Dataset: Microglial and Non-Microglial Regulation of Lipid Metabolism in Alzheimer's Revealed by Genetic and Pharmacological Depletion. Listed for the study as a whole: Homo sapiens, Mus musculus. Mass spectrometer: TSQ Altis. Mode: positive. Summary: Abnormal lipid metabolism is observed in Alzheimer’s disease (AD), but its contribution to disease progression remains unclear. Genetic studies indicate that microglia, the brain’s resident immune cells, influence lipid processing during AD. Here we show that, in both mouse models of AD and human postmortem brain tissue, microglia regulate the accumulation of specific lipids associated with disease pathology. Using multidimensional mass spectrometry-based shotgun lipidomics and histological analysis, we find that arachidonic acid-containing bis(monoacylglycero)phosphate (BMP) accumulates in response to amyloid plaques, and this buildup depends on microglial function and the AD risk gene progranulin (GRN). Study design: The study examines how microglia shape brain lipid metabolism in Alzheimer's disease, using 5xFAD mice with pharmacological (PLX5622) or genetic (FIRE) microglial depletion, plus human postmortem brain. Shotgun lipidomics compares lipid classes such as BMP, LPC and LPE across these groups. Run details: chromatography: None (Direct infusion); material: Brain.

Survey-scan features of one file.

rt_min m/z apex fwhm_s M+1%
0.03 964.9 2.3e5 8 -
0.04 699.0 3.8e5 7 -
0.05 533.7 3.6e5 6 -
0.05 940.9 2.9e5 5 -
0.06 660.0 2.3e5 2 -
0.07 888.8 3.6e5 7 -
0.07 640.0 3.0e5 4 -
0.07 770.9 2.8e5 6 -
0.08 640.8 3.6e5 7 -
0.08 687.6 3.2e5 5 -
0.08 967.9 3.0e5 5 -
0.08 973.0 2.7e5 6 -
0.08 852.7 3.6e5 5 -
0.08 883.7 3.4e5 5 -
0.08 965.9 3.4e5 6 -
0.08 978.8 2.3e5 6 -
0.09 607.8 3.5e5 7 -
0.09 643.0 3.5e5 6 -
0.09 949.9 3.2e5 10 -
0.09 881.0 2.9e5 4 -
0.10 776.1 3.8e5 3 -
0.10 541.4 3.4e5 6 -
0.10 531.0 3.2e5 4 -
0.10 905.3 2.7e5 5 -
0.10 581.6 2.6e5 8 -
0.11 984.1 3.5e5 8 -
0.11 947.1 3.4e5 4 -
0.11 531.9 3.3e5 3 -
0.11 813.4 3.1e5 3 -
0.11 534.4 2.8e5 6 -
0.12 532.7 3.4e5 7 -
0.12 978.0 3.2e5 4 -
0.12 506.5 3.2e5 4 -
0.12 997.4 3.1e5 6 -
0.13 853.4 3.8e5 6 -
0.13 944.8 3.5e5 3 -
0.13 874.0 3.3e5 10 -
0.13 715.7 3.1e5 6 -
0.13 923.3 3.1e5 3 -
0.13 523.6 2.9e5 6 -
0.13 991.6 3.7e5 13 -
0.13 528.2 2.8e5 3 -
0.13 659.1 2.8e5 4 -
0.15 930.9 3.2e5 3 -
0.15 610.1 2.6e5 3 -
0.16 943.8 3.4e5 4 -
0.16 628.7 2.9e5 5 -
0.16 569.8 2.8e5 4 -
0.17 664.2 3.7e5 4 -
0.17 720.2 3.4e5 16 -
0.17 756.0 2.8e5 4 -
0.18 827.9 3.7e5 5 -
0.18 987.9 3.7e5 10 -
0.18 901.7 3.6e5 7 -
0.18 910.8 3.5e5 4 -
0.18 522.4 3.2e5 5 -
0.18 927.3 3.2e5 11 -
0.18 566.6 2.9e5 3 -
0.18 923.6 3.8e5 7 -
0.18 610.5 3.4e5 9 -
0.18 527.7 3.3e5 5 -
0.19 721.7 3.8e5 4 -
0.19 637.7 3.7e5 7 -
0.19 697.9 3.7e5 7 -
0.19 619.5 3.7e5 34 -
0.19 718.2 3.6e5 4 -
0.19 582.5 3.6e5 12 -
0.19 915.0 3.5e5 10 -
0.19 649.7 3.4e5 8 -
0.19 510.6 3.1e5 5 -
0.19 702.8 3.0e5 5 -
0.20 986.1 3.6e5 10 -
0.20 608.9 3.6e5 5 -
0.20 609.7 3.6e5 6 -
0.20 901.1 3.4e5 5 -
0.20 948.4 3.3e5 12 -
0.20 653.8 3.3e5 7 -
0.20 863.8 2.9e5 8 -
0.20 726.9 2.7e5 4 -
0.21 920.4 3.5e5 36 -
0.21 552.3 3.5e5 8 -
0.21 655.9 3.3e5 8 -
0.21 969.1 3.2e5 7 -
0.21 575.9 2.7e5 5 -
0.23 997.7 3.8e5 7 -
0.23 823.8 3.5e5 5 -
0.23 977.7 3.6e5 14 -
0.23 975.8 3.6e5 5 -
0.23 927.0 3.3e5 4 -
0.24 909.0 3.7e5 4 -
0.24 577.9 3.3e5 4 -
0.24 901.4 3.3e5 10 -
0.25 732.0 3.8e5 6 -
0.25 981.2 3.6e5 9 -
0.25 944.0 3.4e5 9 -
0.25 997.3 3.4e5 5 -
0.25 918.7 3.2e5 14 -
0.25 743.8 3.1e5 4 -
0.25 917.7 2.9e5 4 -
0.26 976.3 3.6e5 34 -
0.26 934.2 3.5e5 8 -
0.27 993.4 3.6e5 16 -
0.27 964.9 3.2e5 4 -
0.28 560.4 3.5e5 15 -
0.28 668.5 3.2e5 11 -
0.28 669.9 2.3e5 4 -
0.28 622.1 3.8e5 10 -
0.28 730.7 3.6e5 8 -
0.28 956.5 3.6e5 39 -
0.28 965.9 3.4e5 6 -
0.28 610.8 3.3e5 8 -
0.28 511.8 2.9e5 4 -
0.29 578.5 3.8e5 14 -
0.29 972.5 3.7e5 26 -
0.29 923.4 3.6e5 5 -
0.29 664.8 3.1e5 5 -
0.29 579.9 3.1e5 10 -
0.30 886.1 3.6e5 4 -
0.30 729.6 3.5e5 40 -
0.30 535.9 3.4e5 4 -
0.30 521.5 3.3e5 10 -
0.30 988.8 3.1e5 6 -
0.30 654.3 3.0e5 19 -
0.30 857.4 3.0e5 18 -
0.30 581.1 2.9e5 32 -
0.31 611.5 3.8e5 17 -
0.31 747.4 3.7e5 20 -
0.31 945.1 3.7e5 6 -
0.31 662.8 3.7e5 11 -
0.31 591.8 3.7e5 4 -
0.31 597.5 3.4e5 8 -
0.31 942.2 3.4e5 9 -
0.31 640.6 3.4e5 5 -
0.31 636.0 3.4e5 6 -
0.31 610.2 3.0e5 3 -
0.32 639.2 3.7e5 9 -
0.32 648.1 3.7e5 3 -
0.32 564.2 3.7e5 14 -
0.32 947.3 3.7e5 5 -
0.32 637.5 3.6e5 9 -
0.32 937.2 3.5e5 16 -
0.32 959.6 3.4e5 6 -
0.32 972.0 2.6e5 6 -
0.33 639.9 3.7e5 7 -
0.33 708.7 3.7e5 4 -
0.33 692.7 3.6e5 5 -
0.33 583.6 3.6e5 4 -
0.33 924.9 3.5e5 4 -
0.33 552.0 3.5e5 8 -
0.33 898.9 3.3e5 4 -
0.33 900.6 3.3e5 9 -
0.33 986.0 2.4e5 3 -
0.33 570.9 3.7e5 3 -
0.33 506.5 2.2e5 6 -
0.35 940.4 3.5e5 9 -
0.35 863.1 3.0e5 10 -
0.35 652.7 3.0e5 7 -
0.35 872.3 3.0e5 5 -
0.35 964.0 2.8e5 7 -
0.36 978.5 3.7e5 18 -
0.36 987.0 3.1e5 8 -
0.36 615.9 2.5e5 4 -
0.37 629.0 3.4e5 3 -
0.37 658.3 3.0e5 5 -
0.37 933.0 2.8e5 4 -
0.38 720.9 3.6e5 7 -
0.38 639.6 3.5e5 5 -
0.38 893.2 3.4e5 13 -
0.38 888.0 3.3e5 5 -
0.38 892.0 3.2e5 6 -
0.38 895.6 3.0e5 5 -
0.38 683.7 2.9e5 4 -
0.38 503.7 2.8e5 4 -
0.38 968.1 2.8e5 4 -
0.38 827.6 2.7e5 4 -
0.38 958.8 2.4e5 3 -
0.38 979.0 2.2e5 6 -
0.38 645.1 3.6e5 5 -
0.38 910.5 3.5e5 6 -
0.38 634.8 3.5e5 14 -
0.38 589.9 2.5e5 4 -
0.38 771.8 2.3e5 4 -
0.38 861.8 2.1e5 5 -
0.39 660.0 3.1e5 8 -
0.40 980.8 3.8e5 10 -
0.40 665.5 3.3e5 35 -
0.40 905.9 2.9e5 6 -
0.40 840.9 2.9e5 5 -
0.40 997.1 2.6e5 4 -
0.41 937.7 3.6e5 9 -
0.41 679.1 3.3e5 6 -
0.41 577.7 3.0e5 3 -
0.42 982.3 3.5e5 18 69
0.42 897.7 3.0e5 4 -
0.43 945.2 3.4e5 3 -
0.43 699.1 3.3e5 5 -
0.43 923.8 3.1e5 11 -
0.43 841.8 3.0e5 6 -
0.43 992.7 3.0e5 8 -
0.43 876.2 3.0e5 8 -
0.43 582.3 2.8e5 5 -
0.43 622.5 2.8e5 5 -
0.43 874.0 2.5e5 4 -
0.43 981.4 2.4e5 4 -
0.43 754.1 3.7e5 12 -
0.43 918.5 3.7e5 23 -
0.43 663.7 3.6e5 10 -
0.43 906.7 3.0e5 4 -
0.43 911.9 2.8e5 7 -
0.43 924.2 2.7e5 6 -
0.43 565.7 2.6e5 5 -
0.44 904.5 3.2e5 9 -
0.44 610.9 3.1e5 10 -
0.44 716.1 3.1e5 8 -
0.44 899.9 3.0e5 3 -
0.44 984.1 2.8e5 7 -
0.45 948.4 3.8e5 11 -
0.45 946.2 3.7e5 5 -
0.45 648.6 3.5e5 15 -
0.45 801.1 3.3e5 6 -
0.45 748.2 3.2e5 9 -
0.45 925.0 3.1e5 3 -
0.45 995.8 2.7e5 7 -
0.45 717.1 2.7e5 5 -
0.45 919.1 2.5e5 4 -
0.45 534.3 2.3e5 6 -
0.46 891.4 3.7e5 7 -
0.46 614.9 3.3e5 6 -
0.46 671.2 3.2e5 4 -
0.46 727.3 3.2e5 5 -
0.46 579.9 2.2e5 2 -
0.47 536.5 3.1e5 4 -
0.47 552.5 3.1e5 12 -
0.47 939.0 3.0e5 6 -
0.47 607.7 3.0e5 8 -
0.47 567.4 2.6e5 4 -
0.48 960.3 3.8e5 12 -
0.48 902.3 3.6e5 10 -
0.48 915.1 3.1e5 8 -
0.48 988.4 3.0e5 19 -
0.48 553.0 2.9e5 6 -
0.48 886.9 2.2e5 3 -
0.49 910.4 3.7e5 8 -
0.49 541.2 3.6e5 11 -
0.49 608.3 3.5e5 13 -
0.49 509.6 3.4e5 8 -
0.49 829.4 3.3e5 15 -
0.49 635.4 3.3e5 26 -
0.49 560.2 3.3e5 6 -
0.49 708.9 3.0e5 7 -
0.49 968.4 3.6e5 4 -
0.49 925.5 3.4e5 12 -
0.49 947.0 3.3e5 7 -
0.49 577.6 3.0e5 3 -
0.49 909.8 2.8e5 4 -
0.50 822.2 3.8e5 6 -
0.50 919.5 3.3e5 10 -
0.50 635.8 3.3e5 4 -
0.50 983.3 3.3e5 19 -
0.50 950.0 3.2e5 7 -
0.50 629.9 2.5e5 4 -
0.51 598.1 3.8e5 4 -
0.51 518.7 3.7e5 5 -
0.51 975.2 3.7e5 21 -
0.51 594.3 3.6e5 36 -
0.51 996.5 3.6e5 19 -
0.51 979.3 3.5e5 282 -
0.51 937.4 3.5e5 17 -
0.51 625.1 3.5e5 5 -
0.51 778.7 3.3e5 3 -
0.51 954.7 3.2e5 6 -
0.51 562.9 3.0e5 7 -
0.51 622.9 2.7e5 6 -
0.52 532.4 3.8e5 27 -
0.52 514.6 3.5e5 2 -
0.52 609.6 3.3e5 21 -
0.52 918.1 3.3e5 13 -
0.52 522.7 3.1e5 4 -
0.53 757.2 3.7e5 14 -
0.53 590.1 3.6e5 5 -
0.53 893.5 3.6e5 5 -
0.53 984.4 3.3e5 282 -
0.53 863.8 3.1e5 3 -
0.53 926.1 2.7e5 5 -
0.53 856.1 2.5e5 6 -
0.54 974.5 3.7e5 11 -
0.54 993.0 3.6e5 5 83
0.54 718.9 3.4e5 8 -
0.54 995.3 3.4e5 12 -
0.54 967.3 3.3e5 9 -
0.54 869.8 3.2e5 5 -
0.54 992.2 3.1e5 7 -
0.54 726.2 3.1e5 8 -
0.54 914.7 3.0e5 6 -
0.54 679.4 3.8e5 13 -
0.54 932.6 3.7e5 14 -
0.54 954.3 3.4e5 15 -
0.54 845.2 3.4e5 2 -
0.54 958.3 3.4e5 19 -
0.54 877.2 3.3e5 5 -
0.54 881.2 3.3e5 21 -
0.54 906.3 3.3e5 10 -
0.54 510.3 3.2e5 34 -
0.54 595.6 3.0e5 7 -
0.54 528.2 3.0e5 10 -
0.54 997.2 3.0e5 4 -
0.54 957.5 2.9e5 13 -
0.54 565.9 2.8e5 11 -
0.54 927.1 2.7e5 3 -
0.54 602.9 2.7e5 5 -
0.54 541.6 2.6e5 4 -
0.54 666.6 2.6e5 20 -
0.55 997.6 3.7e5 15 -
0.55 531.4 3.6e5 29 -
0.55 564.3 3.5e5 11 -
0.55 979.5 3.2e5 14 -
0.55 729.0 3.2e5 11 -
0.55 620.3 3.0e5 11 -
0.55 974.1 2.8e5 4 -
0.55 704.2 2.7e5 6 -
0.55 527.7 2.5e5 9 -
0.56 841.9 3.8e5 3 -
0.56 703.5 3.8e5 30 -
0.56 874.5 3.7e5 17 -
0.56 970.7 3.6e5 20 -
0.56 893.0 3.6e5 6 -
0.56 831.0 3.5e5 10 -
0.56 726.4 3.5e5 21 -
0.56 827.7 3.4e5 8 -
0.56 669.9 3.1e5 15 -
0.56 891.2 3.1e5 7 -
0.56 623.4 3.0e5 23 -
0.56 582.3 2.5e5 19 -
0.56 772.7 2.3e5 3 -
0.57 597.7 3.7e5 12 -
0.57 627.9 3.6e5 16 -
0.57 730.8 3.6e5 7 -
0.57 847.9 3.4e5 6 -
0.57 845.5 3.4e5 3 -
0.57 646.8 3.4e5 12 -
0.57 977.5 3.2e5 4 -
0.57 711.0 3.2e5 15 -
0.57 574.0 3.2e5 4 -
0.57 581.2 3.1e5 9 -
0.57 605.7 2.6e5 6 -
0.57 942.4 2.6e5 5 -
0.57 599.9 2.6e5 4 -
0.58 596.7 3.7e5 8 -
0.58 630.8 3.7e5 2 -
0.58 567.3 3.3e5 17 -
0.58 992.3 3.1e5 6 -
0.58 901.6 3.0e5 3 71
0.58 717.8 3.0e5 6 -
0.59 714.9 3.8e5 5 -
0.59 951.8 3.6e5 13 -
0.59 886.0 3.6e5 6 -
0.59 599.0 3.6e5 6 -
0.59 863.1 3.4e5 11 -
0.59 932.2 3.3e5 4 85
0.59 534.2 3.3e5 21 -
0.59 583.6 3.2e5 16 -
0.59 725.6 3.2e5 3 -
0.59 955.9 3.2e5 10 -
0.59 843.8 3.2e5 11 -
0.59 647.8 3.1e5 3 -
0.59 653.7 3.1e5 18 -
0.59 667.4 2.7e5 13 -
0.59 649.7 3.6e5 9 -
0.59 607.1 3.6e5 6 -
0.59 947.3 3.6e5 5 -
0.59 928.4 3.4e5 14 -
0.59 604.8 3.2e5 10 -
0.59 907.1 3.0e5 10 -
0.59 512.1 2.8e5 7 -
0.59 615.7 2.6e5 5 -
0.59 593.8 2.3e5 7 -
0.59 996.0 2.3e5 4 -
0.60 877.5 3.4e5 4 -
0.60 654.7 3.4e5 8 -
0.60 887.9 3.3e5 4 -
0.60 938.1 3.3e5 6 -
0.60 559.7 3.0e5 5 -
0.60 840.0 2.7e5 3 -
0.60 751.0 2.2e5 4 -
0.60 628.9 2.2e5 4 -
0.61 893.6 3.4e5 8 -
0.61 872.1 2.9e5 10 -
0.61 582.9 2.6e5 6 -
0.62 569.5 3.8e5 4 -
0.62 919.3 3.6e5 7 -
0.62 907.5 3.5e5 20 -
0.62 942.2 3.5e5 6 -
0.62 910.7 3.3e5 2 -
0.62 938.9 3.2e5 5 94
0.62 587.8 3.1e5 5 -
0.62 889.2 3.0e5 5 -
0.62 552.8 2.9e5 6 -
0.62 651.0 2.9e5 12 -
0.62 637.8 2.9e5 7 -
0.63 844.5 3.8e5 11 -
